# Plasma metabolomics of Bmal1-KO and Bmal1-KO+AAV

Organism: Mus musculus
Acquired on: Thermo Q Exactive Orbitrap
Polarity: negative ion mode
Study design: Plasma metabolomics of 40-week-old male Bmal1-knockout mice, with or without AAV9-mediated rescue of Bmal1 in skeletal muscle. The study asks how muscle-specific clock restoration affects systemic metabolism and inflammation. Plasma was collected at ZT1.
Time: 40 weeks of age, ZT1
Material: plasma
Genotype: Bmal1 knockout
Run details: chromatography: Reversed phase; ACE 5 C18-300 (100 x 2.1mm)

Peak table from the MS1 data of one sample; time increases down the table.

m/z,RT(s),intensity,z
215.065,155,1.3e5,-
226.075,155,1.2e5,1
462.240,156,7.1e5,1
220.939,156,2.6e5,-
144.066,156,1.3e5,-
402.109,156,1.0e5,1
334.049,156,1.4e5,-
300.083,156,1.1e5,1
360.098,156,8.9e4,-
553.349,156,1.2e5,-
310.150,156,1.1e5,1
445.187,156,1.1e5,-
260.045,156,4.9e5,-
548.332,156,3.1e5,1
491.193,157,1.8e5,-
204.095,157,1.5e5,-
215.032,157,9.3e4,-
113.024,157,7.5e5,1
377.150,157,2.6e5,-
276.017,158,3.3e5,-
102.956,158,2.6e5,-
178.996,158,2.0e5,-
328.032,158,9.7e4,-
142.051,158,2.3e5,1
104.954,158,9.7e4,-
140.986,158,8.6e4,-
128.072,158,1.5e5,1
111.009,158,8.8e4,-
173.009,159,6.3e5,-
144.030,160,2.9e5,1
129.019,160,4.7e5,1
167.082,160,9.4e4,1
317.051,161,1.1e5,1
257.028,162,1.0e5,1
174.077,162,2.7e5,1
242.101,162,1.2e5,1
157.012,163,6.9e5,-
215.054,165,1.1e5,1
164.058,166,2.5e5,1
171.041,167,3.3e5,1
